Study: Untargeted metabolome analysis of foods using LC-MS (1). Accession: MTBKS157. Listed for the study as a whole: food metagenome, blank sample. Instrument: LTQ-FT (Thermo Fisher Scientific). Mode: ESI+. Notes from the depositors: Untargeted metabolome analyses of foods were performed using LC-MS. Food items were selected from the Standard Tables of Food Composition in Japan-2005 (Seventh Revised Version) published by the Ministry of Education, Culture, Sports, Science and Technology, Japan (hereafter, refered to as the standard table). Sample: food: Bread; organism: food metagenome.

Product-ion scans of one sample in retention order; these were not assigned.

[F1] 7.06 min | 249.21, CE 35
172.9887 (100)
174.9045 (18)
230.8792 (17)
116.9014 (11)
221.0517 (5)
191.1015 (5)
114.1059 (4)
134.8217 (3)
174.1321 (3)
206.2519 (3)
204.1664 (3)
189.0775 (3)

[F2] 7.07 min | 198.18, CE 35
180.0359 (100)
96.9452 (72)
128.1093 (47)
82.9700 (44)
121.0208 (44)
181.1005 (31)
135.1420 (30)
106.9318 (25)
139.1628 (24)
125.0180 (20)
95.0324 (20)
98.9132 (18)
92.9393 (18)
114.0439 (15)
71.9061 (15)
109.1086 (15)
111.0505 (14)
153.0923 (13)
84.9097 (12)
86.0192 (11)
68.9097 (10)
125.9338 (8)
78.9650 (7)
69.9164 (7)
144.1049 (6)
162.0552 (6)
151.8959 (5)
123.9856 (5)

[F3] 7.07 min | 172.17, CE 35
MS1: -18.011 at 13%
130.8384 (100)
152.1192 (12)
154.0491 (11)
144.0578 (8)
89.8605 (6)
125.9586 (6)
129.8640 (6)
85.9398 (5)

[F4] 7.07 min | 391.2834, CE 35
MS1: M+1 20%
280.0096 (100)
149.9916 (87)
148.9230 (62)
278.9443 (52)
166.8256 (40)
262.0870 (30)
351.0620 (23)
259.7621 (17)
327.4017 (15)
260.7202 (9)
332.8718 (8)
320.3131 (5)
329.3039 (5)

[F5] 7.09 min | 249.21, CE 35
172.8898 (100)
114.8669 (25)
231.0546 (14)
175.0378 (9)
225.9586 (4)

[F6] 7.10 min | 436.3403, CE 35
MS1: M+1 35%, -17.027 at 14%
391.1403 (100)
347.1367 (3)

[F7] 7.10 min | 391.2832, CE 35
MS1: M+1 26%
150.0328 (100)
279.0786 (92)
148.9443 (74)
261.7272 (71)
167.0620 (41)
159.9430 (39)
261.0217 (30)
374.0498 (23)
280.1341 (17)
351.3466 (16)
347.4173 (13)
375.4041 (9)

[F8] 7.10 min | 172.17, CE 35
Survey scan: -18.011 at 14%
154.0148 (100)
126.0740 (56)
124.9682 (16)
155.0322 (12)
99.9857 (7)
128.9260 (7)
144.0167 (7)
86.0664 (5)
137.1231 (5)
115.9655 (3)

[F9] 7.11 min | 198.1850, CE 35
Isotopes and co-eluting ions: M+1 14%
156.9769 (100)
179.9003 (83)
82.9746 (81)
106.9747 (61)
111.0621 (59)
96.9739 (56)
99.9912 (54)
120.9903 (53)
114.1540 (45)
81.0079 (32)
181.1989 (28)
162.9845 (23)
152.1730 (20)
138.1553 (19)
92.9180 (18)
95.0119 (16)
128.1119 (16)
78.9228 (14)
84.9630 (12)
109.0738 (11)
68.8896 (11)
169.9245 (10)
88.0884 (7)
153.0604 (6)
122.9392 (4)
109.9362 (3)
139.1521 (3)
85.8702 (3)

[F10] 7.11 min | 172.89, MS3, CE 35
114.8555 (100)
116.8665 (32)

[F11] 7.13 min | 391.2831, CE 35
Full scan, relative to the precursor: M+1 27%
279.9610 (100)
150.0502 (84)
278.8137 (77)
168.0577 (71)
148.9278 (65)
166.8219 (64)
172.2057 (32)
359.7809 (29)
328.7861 (19)
347.2374 (18)
351.3000 (15)
275.8938 (13)
262.2061 (11)
300.9928 (10)
302.8724 (10)
345.7623 (9)
373.8249 (9)
263.7812 (7)
360.7634 (6)
367.0545 (5)

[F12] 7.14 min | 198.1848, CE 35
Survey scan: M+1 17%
96.9780 (100)
180.0690 (92)
156.9936 (85)
111.1481 (44)
92.9162 (41)
95.0786 (40)
99.8615 (33)
80.9786 (32)
121.0055 (30)
113.9989 (25)
108.9214 (24)
162.9355 (23)
181.1782 (22)
169.9447 (19)
119.1064 (17)
127.9057 (16)
134.8913 (16)
174.8764 (16)
152.0979 (14)
70.0757 (12)
137.8559 (9)
105.0814 (8)
98.1354 (7)
96.0769 (6)
124.0998 (4)
73.9260 (4)

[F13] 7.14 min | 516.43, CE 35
355.3940 (100)
362.1586 (64)
383.3074 (37)
411.2672 (36)
327.1242 (33)
291.3581 (25)
455.8200 (22)
320.9665 (20)
292.0966 (17)
419.9017 (14)
469.4447 (12)
299.1075 (9)
242.9841 (8)
480.7143 (7)

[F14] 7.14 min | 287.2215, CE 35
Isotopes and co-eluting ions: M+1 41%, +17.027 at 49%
260.1688 (100)
269.1189 (84)
121.0153 (68)
259.2373 (39)
257.1501 (35)
214.9689 (27)
187.1327 (18)
245.8549 (11)

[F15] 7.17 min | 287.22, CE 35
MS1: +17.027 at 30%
199.0778 (100)
268.8575 (88)
269.8734 (63)
222.9125 (28)
231.1075 (19)
233.2157 (19)
246.9346 (18)
184.8325 (17)
227.0771 (14)
103.0771 (14)
253.1846 (14)
278.2000 (13)
209.1555 (13)
246.2358 (13)
226.2871 (13)
186.9956 (11)
225.1089 (10)
162.9980 (9)
124.9905 (6)
169.1165 (6)
142.1548 (6)
189.1605 (5)
251.1131 (5)
111.0887 (4)
248.9055 (4)
238.1808 (3)

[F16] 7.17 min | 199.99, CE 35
158.9361 (100)
182.0492 (18)
176.9038 (8)
154.0241 (7)
183.1176 (5)

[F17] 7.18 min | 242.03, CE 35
200.8380 (100)
224.2347 (51)
196.0256 (14)
179.0181 (12)
223.2634 (7)
181.1036 (5)
205.8741 (5)
214.1765 (4)
205.2536 (4)
194.0464 (3)

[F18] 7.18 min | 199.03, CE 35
97.0035 (100)
181.2059 (83)
94.9430 (69)
171.0681 (63)
113.9878 (51)
135.1730 (29)
92.8965 (26)
182.0808 (22)
78.9566 (21)
100.0538 (21)
79.9932 (20)
163.1967 (17)
152.8852 (17)
84.9137 (10)
180.1992 (10)
71.8869 (5)

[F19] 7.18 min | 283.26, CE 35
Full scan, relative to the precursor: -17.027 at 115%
265.2626 (100)
241.9123 (50)
246.7962 (11)
110.9372 (10)
94.9836 (9)
125.0646 (7)
222.9220 (7)
220.0856 (7)
181.0782 (6)
135.1699 (6)
133.0616 (5)
182.8831 (4)
226.9650 (4)
191.0726 (3)

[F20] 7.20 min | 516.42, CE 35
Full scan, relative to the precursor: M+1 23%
355.2235 (100)
327.2470 (87)
411.4398 (81)
498.2921 (52)
479.9290 (31)
468.8777 (21)
271.1894 (17)
383.7023 (8)
499.3927 (8)
475.9062 (7)
294.8618 (6)

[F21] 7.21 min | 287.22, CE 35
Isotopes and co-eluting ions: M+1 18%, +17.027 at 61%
268.7455 (100)
277.9747 (53)
225.0761 (40)
198.9663 (36)
241.0471 (24)
124.9656 (21)
201.1460 (19)
242.8885 (16)
187.2241 (14)
270.2900 (14)
256.7144 (12)
211.0225 (11)
152.9198 (11)
110.9018 (11)
175.1448 (10)
271.2064 (6)
179.0426 (6)
221.2101 (6)
246.1721 (6)
185.0140 (4)
222.8490 (3)
233.0474 (3)

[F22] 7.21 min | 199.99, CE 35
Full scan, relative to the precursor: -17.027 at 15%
158.8951 (100)
182.1184 (25)
157.9604 (10)
110.8855 (4)

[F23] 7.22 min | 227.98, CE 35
186.8814 (100)
210.1589 (11)
211.1388 (4)

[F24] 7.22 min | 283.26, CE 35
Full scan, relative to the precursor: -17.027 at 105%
265.2242 (100)
241.9661 (43)
247.2265 (35)
135.0438 (12)
164.9011 (8)
163.0046 (8)
177.1907 (7)
122.9263 (7)
168.0074 (5)
148.9431 (4)
268.9948 (4)
153.0815 (4)
97.0872 (4)
199.1776 (4)
109.1072 (3)
137.1479 (3)
223.1383 (3)

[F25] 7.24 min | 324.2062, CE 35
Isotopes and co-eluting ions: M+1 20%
269.3090 (100)
268.0606 (11)
289.1249 (8)

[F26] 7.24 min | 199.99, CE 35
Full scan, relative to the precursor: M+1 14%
158.9293 (100)
182.0857 (24)
177.0343 (5)
154.0066 (4)
98.0102 (3)
135.9966 (3)

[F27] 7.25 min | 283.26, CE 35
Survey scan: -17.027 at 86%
265.1537 (100)
241.8112 (25)
247.1996 (14)
182.9045 (6)
198.2166 (5)
227.0997 (5)
197.1684 (5)
276.8539 (5)
97.0471 (3)

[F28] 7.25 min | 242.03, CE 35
201.0105 (100)
223.9993 (63)
214.1682 (8)
197.2043 (7)
194.0551 (4)
213.0578 (3)

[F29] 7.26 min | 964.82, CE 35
946.6116 (100)
684.4272 (90)
593.6223 (65)
683.6049 (61)
891.3267 (32)
685.5099 (28)

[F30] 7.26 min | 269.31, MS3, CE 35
213.0938 (100)
212.0990 (49)
253.1669 (13)
185.1628 (3)
121.0431 (3)

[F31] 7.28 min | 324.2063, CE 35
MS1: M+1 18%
269.2056 (100)
268.1108 (17)

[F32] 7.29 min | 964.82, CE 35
942.6047 (100)
523.4718 (38)
925.2985 (36)
430.4800 (30)
742.5026 (24)

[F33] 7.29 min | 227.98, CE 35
186.8350 (100)
200.0777 (11)
209.9528 (11)
211.0162 (7)
209.1383 (4)

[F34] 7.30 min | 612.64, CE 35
567.5023 (100)
552.3953 (25)
230.1367 (15)
595.8040 (10)

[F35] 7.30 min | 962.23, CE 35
889.9370 (100)
493.4587 (85)
683.5273 (76)
943.9311 (33)

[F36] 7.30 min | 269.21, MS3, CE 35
213.0600 (100)
212.1177 (16)
224.9761 (4)

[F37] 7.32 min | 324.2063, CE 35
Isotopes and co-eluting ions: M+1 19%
268.1359 (100)

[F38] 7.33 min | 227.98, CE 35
186.8511 (100)
210.0777 (5)
209.1643 (4)

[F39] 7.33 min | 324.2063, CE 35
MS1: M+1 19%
269.2582 (100)
268.1651 (18)
213.1760 (4)

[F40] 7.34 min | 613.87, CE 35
595.5348 (100)
566.8629 (93)
604.8727 (80)
581.1121 (76)
492.1869 (58)
466.1064 (44)
381.2554 (35)
526.5159 (28)

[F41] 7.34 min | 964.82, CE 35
683.5783 (100)
684.3008 (59)
946.6027 (30)
844.5959 (26)
909.0096 (23)
597.7714 (18)
685.6380 (18)
898.9895 (17)

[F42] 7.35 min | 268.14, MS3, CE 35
212.0105 (100)
252.1558 (8)

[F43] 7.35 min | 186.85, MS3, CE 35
145.8117 (100)
124.8315 (23)
114.8460 (17)
142.7622 (10)
164.0229 (4)

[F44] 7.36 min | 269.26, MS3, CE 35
213.1618 (100)
212.0683 (43)
253.0486 (17)

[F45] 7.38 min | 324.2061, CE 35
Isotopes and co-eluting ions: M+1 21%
268.1388 (100)
212.0643 (4)

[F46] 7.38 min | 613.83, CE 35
316.7333 (100)
595.4201 (75)
369.7747 (47)
549.2520 (32)

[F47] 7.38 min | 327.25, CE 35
251.0469 (100)
126.9342 (54)
309.2389 (48)
174.8573 (29)
233.0833 (23)
214.9268 (20)
109.0072 (12)
229.1174 (12)
318.1745 (11)
152.1137 (7)
315.7530 (6)
228.0978 (6)
141.0438 (6)
282.0317 (6)
227.2069 (6)
269.1194 (5)
292.2724 (5)
268.1322 (5)
285.8205 (5)
255.1216 (5)
283.1530 (4)
153.0997 (3)
191.2292 (3)

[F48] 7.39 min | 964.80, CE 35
684.6574 (100)
683.2521 (98)
684.0091 (77)
926.2188 (71)
282.8756 (31)
685.5043 (26)

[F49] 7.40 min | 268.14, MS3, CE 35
212.0253 (100)
252.0576 (7)

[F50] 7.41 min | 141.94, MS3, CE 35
97.8586 (100)
114.0379 (6)

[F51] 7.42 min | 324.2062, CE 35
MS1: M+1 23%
268.2014 (100)
